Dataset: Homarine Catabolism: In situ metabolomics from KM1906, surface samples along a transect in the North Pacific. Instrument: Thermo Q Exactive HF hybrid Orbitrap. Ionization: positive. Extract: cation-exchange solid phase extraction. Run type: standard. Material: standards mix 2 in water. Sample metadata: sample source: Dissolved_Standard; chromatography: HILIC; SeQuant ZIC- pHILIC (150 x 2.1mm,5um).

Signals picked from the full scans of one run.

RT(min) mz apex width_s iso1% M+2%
1.89 190.050 2.3e5 9 - -
1.91 219.087 6.7e5 7 12 -
1.91 366.182 3.0e5 13 25 -
1.92 115.039 3.6e5 6 - -
1.92 133.050 2.3e5 6 - -
1.97 204.066 2.4e5 13 - -
2.00 176.071 8.6e5 8 10 -
2.00 334.150 7.9e5 7 17 -
2.00 131.069 2.1e5 8 - -
2.01 146.060 5.6e6 8 10 -
2.04 234.080 3.5e6 6 9 5
2.06 223.201 1.0e6 6 11 -
2.06 100.076 3.2e5 52 - -
2.07 74.061 2.3e5 9 - -
2.12 113.060 4.9e5 6 7 -
2.14 248.113 3.2e6 6 10 1
2.14 276.145 2.8e6 6 13 1
2.14 231.087 1.1e6 6 11 -
2.15 318.155 3.3e5 8 15 -
2.15 195.123 2.4e5 7 - -
2.15 290.124 2.0e5 7 - -
2.18 132.102 2.1e5 7 - -
2.20 347.103 4.9e5 8 22 -
2.21 264.145 1.9e6 5 13 -
2.21 134.081 5.4e5 5 - -
2.21 117.055 3.5e5 5 - -
2.21 181.026 3.4e5 6 - -
2.23 129.055 4.2e5 5 - -
2.23 101.024 3.8e5 5 - -
2.23 312.113 3.0e5 7 - -
2.24 211.058 1.3e6 10 9 -
2.24 202.181 6.4e5 7 15 -
2.26 87.045 5.8e6 4 4 -
2.26 191.092 5.7e6 4 8 -
2.26 213.074 4.6e6 4 9 -
2.26 206.103 3.3e6 5 8 -
2.26 221.185 2.4e6 4 12 -
2.26 208.118 2.0e6 4 - -
2.26 236.150 1.5e6 4 - -
2.26 189.076 1.5e6 5 8 -
2.26 105.055 1.5e6 4 - -
2.26 234.098 1.5e6 4 - -
2.26 234.134 1.4e6 6 11 -
2.26 239.139 1.1e6 5 13 -
2.26 262.129 1.0e6 4 - -
2.26 217.160 7.7e5 4 - -
2.26 173.081 7.6e5 4 - -
2.26 288.108 6.9e5 4 10 -
2.26 103.040 6.6e5 6 - -
2.26 115.076 6.6e5 4 - -
2.26 316.140 5.1e5 4 - -
2.26 171.065 4.4e5 6 - -
2.26 128.071 4.1e5 4 - -
2.26 336.130 4.0e5 5 - -
2.26 175.179 3.9e5 4 - -
2.26 197.100 3.9e5 4 - -
2.26 318.119 3.2e5 4 - -
2.26 290.160 2.9e5 5 - -
2.26 151.097 2.6e5 4 - -
2.26 329.093 2.6e5 5 23 -
2.26 174.113 2.2e5 4 - -
2.26 188.092 2.2e5 8 - -
2.26 133.086 2.0e5 4 - -
2.26 232.119 2.0e5 5 - -
2.26 155.070 1.9e5 4 - -
2.27 247.167 3.9e6 4 13 -
2.27 124.087 2.6e6 5 6 -
2.27 85.029 8.8e5 9 - -
2.27 100.076 5.9e5 14 - -
2.27 269.988 4.8e5 4 - -
2.27 271.986 3.6e5 4 - -
2.27 220.082 3.5e5 4 - -
2.27 165.114 2.1e5 45 - -
2.29 206.139 9.3e7 9 10 1
2.29 228.121 3.1e6 7 9 -
2.29 188.128 1.6e6 11 10 -
2.29 305.129 9.8e5 6 20 -
2.29 212.147 8.0e5 9 12 -
2.29 417.279 5.3e5 4 19 -
2.29 350.187 4.5e5 6 19 -
2.29 188.071 4.3e5 6 - -
2.29 190.050 4.1e5 7 13 -
2.29 232.135 2.5e5 9 - -
2.29 102.056 2.0e5 11 - -
2.30 170.118 8.2e5 8 - -
2.30 164.093 6.5e5 13 - -
2.30 125.071 4.9e5 14 - -
2.30 190.108 4.5e5 31 - -
2.30 310.113 3.3e5 11 - -
2.30 355.171 2.1e5 19 - -
2.32 62.061 3.6e5 64 - -
2.35 83.061 1.2e6 195 6 -
2.35 86.061 2.5e5 186 - -
2.36 298.097 6.5e7 26 12 4
2.42 136.062 3.6e6 26 5 -
2.42 300.102 6.8e5 25 - -
2.44 402.071 2.2e5 26 24 -
2.45 235.913 5.2e5 81 - -
2.48 233.915 5.6e5 121 - -
2.55 593.136 2.2e5 32 - -
2.56 130.159 3.4e5 206 - -
2.56 509.186 2.7e5 32 25 -
2.67 123.056 1.8e7 20 7 -
2.74 124.040 3.0e5 4 - -
2.79 111.092 3.2e5 7 - -
2.84 72.082 3.1e5 41 - -
3.03 113.108 6.1e5 5 - -
3.15 62.061 3.2e5 37 - -
3.17 139.123 2.7e5 311 - -
3.29 400.059 1.9e5 22 - -
3.32 151.075 2.4e6 26 - -
3.32 103.055 9.7e5 16 - -
3.34 150.078 1.2e8 26 7 -
3.36 122.069 9.2e5 31 - -
3.36 168.130 3.2e5 29 - -
3.37 139.988 2.0e5 395 - -
3.39 193.002 2.2e5 411 - -
3.40 165.066 2.7e5 35 - -
3.40 119.069 2.2e5 40 - -
3.41 121.065 1.1e7 29 - -
3.43 166.123 6.7e7 29 11 -
3.43 91.055 7.7e5 32 10 -
3.45 113.108 6.9e5 31 - -
3.48 124.040 3.8e7 39 7 -
3.48 103.055 1.0e6 14 - -
3.48 93.070 3.0e5 28 - -
3.48 167.120 2.6e5 28 - -
3.55 253.106 7.5e5 35 - -
3.55 72.082 4.2e5 130 - -
3.55 254.115 3.6e5 35 - -
3.55 95.025 2.0e5 258 - -
3.57 112.062 2.8e5 9 - -
3.58 206.139 2.6e5 5 - -
3.60 137.059 2.5e5 33 - -
3.60 96.081 1.9e5 277 - -
3.62 252.109 5.3e7 34 11 -
3.62 136.062 1.4e7 33 5 -
3.62 124.087 8.5e5 163 - -
3.62 100.076 3.0e5 70 - -
3.62 184.170 2.9e5 278 - -
3.63 92.038 1.2e6 322 - -
3.63 172.097 2.0e5 27 - -
3.69 207.124 6.0e5 506 - -
3.69 111.092 3.9e5 109 - -
3.69 207.018 2.6e5 404 - -
3.71 113.108 6.6e5 13 - -
3.71 114.092 5.0e5 56 - -
3.91 154.054 7.4e5 14 6 5
3.94 201.127 3.1e5 17 - -
3.95 356.189 7.4e5 17 12 -
4.01 284.197 3.6e5 186 - -
4.03 520.356 2.2e5 35 35 -
4.16 296.046 1.4e6 267 5 -
4.30 243.080 3.1e5 47 - -
4.31 114.092 4.5e5 8 - -
4.36 137.046 9.5e5 30 - -
4.38 113.108 6.8e5 47 - -
4.42 116.107 2.5e5 130 - -
4.45 114.092 4.5e5 5 - -
4.47 96.045 4.8e5 17 - -
4.50 114.092 4.9e5 22 - -
4.50 353.937 2.9e5 399 - -
4.50 168.033 2.4e5 27 - -
4.51 126.022 2.7e5 30 - -
4.54 339.265 3.5e5 272 - -
4.54 480.187 2.0e5 23 32 -
4.57 268.104 4.4e7 35 11 1
4.57 479.193 3.3e5 28 - -
4.57 190.015 2.1e5 33 - -
4.59 269.101 4.9e5 34 - -
4.59 130.159 2.8e5 14 - -
4.59 211.997 2.2e5 38 - -
4.59 213.090 2.0e5 30 - -
4.61 137.065 2.7e5 37 - -
4.62 113.108 6.8e5 56 - -
4.67 124.040 4.5e6 41 6 -
4.70 118.087 6.0e5 12 - -
4.73 136.062 5.0e6 38 - -
4.73 96.045 6.6e5 33 - -
4.73 111.092 3.3e5 13 9 -
4.74 119.061 7.1e5 40 - -
4.77 125.071 2.8e5 38 - -
4.92 111.092 3.1e5 7 - -
4.92 125.071 2.8e5 5 - -
5.03 130.159 2.6e5 35 - -
5.06 62.061 3.4e5 151 - -
5.17 112.062 2.3e5 13 - -
5.18 114.092 4.7e5 66 - -
5.23 100.076 2.6e5 149 - -
5.25 136.994 5.8e5 31 4 -
5.32 314.092 2.6e6 40 12 1
5.34 118.087 5.9e5 38 - -
5.40 83.061 1.1e6 4 - -
5.40 130.159 2.9e5 83 - -
5.49 108.045 2.0e5 42 - -
5.52 111.092 3.5e5 167 - -
5.54 143.082 1.6e6 65 - -
5.60 83.061 1.2e6 11 - -
5.61 125.071 1.3e6 91 - -
5.61 127.064 7.5e5 34 - -
5.63 126.066 6.7e7 34 6 -
5.63 251.125 8.9e6 30 10 -
5.63 138.055 3.6e6 31 8 -
5.63 148.048 5.1e5 37 - -
5.63 109.040 3.6e5 26 - -
5.66 108.056 2.0e5 34 - -
5.69 88.076 6.1e5 6 - -
5.69 112.076 1.9e5 49 - -
5.71 72.082 2.7e5 15 - -
5.79 83.061 9.6e5 4 - -
5.82 102.055 2.5e6 74 - -
5.87 83.061 1.0e6 7 - -
5.91 112.076 2.2e5 49 - -
5.91 112.062 2.1e5 14 - -
5.93 186.076 2.3e5 5 - -
5.96 83.061 1.2e6 4 - -
5.96 218.139 1.0e6 46 12 -
5.97 114.092 4.4e5 6 - -
6.02 116.107 2.1e5 166 - -
6.04 72.082 3.4e5 12 - -
6.05 83.061 1.1e6 8 - -
6.10 84.045 2.1e6 73 - -
6.13 72.082 3.2e5 26 - -
6.16 83.061 9.4e5 5 - -
6.26 83.061 1.0e6 15 - -
6.29 183.107 2.8e5 33 - -
6.34 247.167 9.4e5 332 - -
6.35 124.087 8.5e5 34 - -
6.44 108.045 1.9e5 33 12 -
6.46 295.067 5.4e5 25 12 -
6.46 240.109 3.0e5 35 - -
6.50 137.046 4.4e7 33 5 -
6.50 182.104 3.2e6 33 - -
6.50 159.028 1.9e6 30 6 -
6.50 88.076 6.8e5 61 - -
6.50 138.043 6.4e5 33 - -
6.50 198.099 2.0e5 32 - -
6.53 114.092 4.8e5 37 - -
6.56 72.082 3.0e5 12 - -
6.58 186.076 1.9e6 4 - -
6.58 130.087 9.5e5 4 - -
6.58 268.104 5.6e5 4 - -
6.58 113.108 5.1e5 57 - -
6.58 252.109 4.3e5 4 - -
6.58 166.123 4.1e5 4 - -
6.58 150.078 4.1e5 4 - -
6.58 146.081 2.0e5 4 - -
6.65 186.076 2.2e6 4 - -
6.65 287.124 3.3e5 6 - -
6.65 268.104 2.9e5 4 - -
6.65 146.081 2.4e5 4 - -
6.65 150.078 2.3e5 4 - -
6.65 366.176 2.2e5 30 19 -
6.65 168.066 2.1e5 5 - -
6.71 128.070 9.5e5 5 - -
6.71 263.111 4.4e5 13 12 -
6.76 88.076 6.4e5 41 - -
6.79 330.060 6.0e6 28 10 2
6.79 118.087 8.3e5 83 - -
6.79 138.055 3.3e5 13 - -
6.82 95.025 3.4e5 9 - -
6.82 100.076 2.3e5 24 - -
6.83 379.137 2.7e5 14 - -
6.83 338.161 2.1e5 18 - -
6.85 83.061 1.1e6 42 - -
6.86 128.070 1.9e6 9 - -
6.86 124.087 8.0e5 14 - -
6.86 420.184 3.9e5 23 - -
6.86 340.155 3.5e5 28 - -
6.86 377.054 2.9e5 25 - -
6.88 85.052 4.6e5 25 - -
6.94 127.073 8.5e7 25 3 -
6.94 128.070 1.9e6 8 - -
6.94 238.116 1.3e6 20 8 -
6.94 124.087 7.0e5 15 - -
6.97 95.025 6.2e5 9 - -
7.01 113.048 6.9e5 13 - -
7.01 94.041 3.0e5 26 - -
7.03 170.970 2.7e5 27 - -
7.05 113.054 3.0e6 25 - -
7.05 128.070 1.4e6 8 - -
7.05 70.066 2.1e5 62 - -
7.08 223.094 7.3e6 21 9 -
7.09 112.051 6.6e7 26 - -
7.09 95.025 6.6e5 13 - -
7.15 118.087 1.0e6 37 - -
7.15 339.130 2.4e5 25 - -
7.18 134.033 4.4e5 24 - -
7.21 405.162 2.9e5 33 - -
7.29 277.200 2.1e5 665 - -
7.32 179.005 6.5e7 24 5 -
7.32 124.087 6.9e5 14 - -
7.32 336.166 2.9e5 19 18 -
7.32 308.134 2.1e5 21 17 -
7.38 114.092 5.3e5 147 - -
7.40 186.076 4.6e5 26 - -
7.40 96.045 2.3e5 32 - -
7.41 352.172 1.9e5 26 16 -
7.43 276.108 7.3e6 26 12 -
7.43 294.119 6.9e6 24 13 3
7.43 316.101 3.2e6 24 12 2
7.43 138.055 7.3e5 26 - -
7.43 300.127 6.9e5 22 14 -
7.43 609.212 3.9e5 17 27 9
7.44 339.177 1.5e6 22 14 2
7.44 144.066 4.9e5 51 - -
7.44 397.182 2.4e5 17 24 -
7.52 584.182 2.2e5 14 30 -
7.61 113.108 3.4e5 72 - -
7.68 276.196 9.1e5 881 - -
7.68 186.076 4.4e5 4 - -
7.68 268.104 4.3e5 4 - -
7.68 126.066 4.2e5 4 - -
7.68 252.109 2.3e5 7 - -
7.68 150.078 2.1e5 5 - -
7.73 138.043 2.8e5 23 - -
7.75 137.046 1.8e7 23 6 -
7.75 269.088 5.4e6 23 11 1
7.75 291.070 3.4e6 24 - -
7.75 314.146 1.1e6 23 - -
7.75 332.097 3.4e5 22 12 -
7.75 372.152 2.8e5 25 18 -
7.79 559.152 5.1e5 18 - -
7.81 292.074 3.7e5 24 19 -
7.82 112.062 2.2e5 10 - -
7.82 327.141 2.0e5 19 - -
7.84 140.038 4.3e6 5 - -
7.85 171.113 1.1e6 206 11 -
7.85 307.044 4.8e5 22 - -
7.87 95.061 6.5e5 12 - -
7.87 102.128 6.4e5 28 9 -
7.87 141.054 3.5e5 18 13 -
7.90 93.045 1.3e6 20 - -
7.90 130.159 3.5e5 147 - -
7.90 111.092 2.0e5 51 - -
7.91 139.050 8.4e7 20 7 -
7.91 140.038 6.4e6 17 4 5
7.91 121.040 3.9e6 20 - -
7.91 72.082 4.0e5 235 - -
7.91 180.077 2.5e5 19 - -
7.96 162.020 7.7e5 20 - -
7.96 95.061 6.5e5 9 7 -
7.96 142.061 1.9e5 14 - -
7.97 184.002 3.1e5 16 - -
7.97 122.043 2.5e5 21 - -
8.01 83.061 1.0e6 62 - -
8.03 160.072 1.9e5 20 - -
8.06 190.108 7.4e5 167 - -
8.12 60.045 4.1e5 211 - -
8.14 113.048 2.2e5 11 - -
8.20 487.179 1.1e7 17 21 -
8.20 138.055 1.8e6 9 - -
8.20 126.055 2.0e5 9 - -
8.20 267.078 1.9e5 25 - -
8.21 112.051 2.2e7 21 4 -
8.21 244.093 1.1e7 22 10 1
8.21 130.087 5.6e5 23 - -
8.21 96.045 3.6e5 49 - -
8.21 95.025 3.6e5 18 - -
8.21 509.161 2.7e5 22 23 -
8.23 61.040 3.9e5 103 - -
8.24 84.081 2.0e5 22 - -
8.26 148.097 5.8e6 22 7 -
8.26 266.075 1.8e6 28 - -
8.26 489.184 3.9e5 16 - -
8.26 102.092 2.7e5 41 - -
8.26 113.048 2.3e5 4 - -
8.27 204.087 3.1e6 37 - -
8.27 138.055 2.0e6 28 8 -
8.27 222.097 1.9e6 37 - -
8.27 186.076 1.3e6 33 - -
8.27 144.066 4.3e5 31 11 -
8.27 267.155 3.5e5 26 - -
8.30 168.066 2.5e5 26 - -
8.32 200.981 2.6e5 23 - -
8.33 395.142 1.7e6 15 16 3
8.33 205.090 3.1e5 25 13 -
8.35 83.061 8.5e5 5 - -
8.38 417.124 3.1e5 14 17 -
8.38 135.030 2.2e5 19 - -
8.39 395.129 2.9e5 21 - -
8.41 122.081 5.6e5 19 - -
8.44 152.057 1.9e7 21 6 -
8.44 325.088 5.0e5 13 13 -
8.44 255.120 2.3e5 18 - -
8.45 197.115 4.2e5 23 12 -
8.45 153.054 3.7e5 21 - -
8.45 190.013 3.0e5 18 - -
8.48 83.061 8.9e5 20 - -
8.48 336.166 2.1e5 16 - -
8.50 174.039 3.4e6 18 6 -
8.51 122.032 4.5e5 19 - -
8.53 121.032 4.7e7 20 0 5
8.53 122.035 2.0e6 20 - -
8.53 88.076 6.0e5 34 - -
8.53 100.076 2.6e5 472 - -
8.54 179.085 2.2e5 19 - -
8.60 123.036 2.4e5 18 - -
8.62 338.342 1.1e6 817 - -
8.63 161.094 4.5e5 16 - -
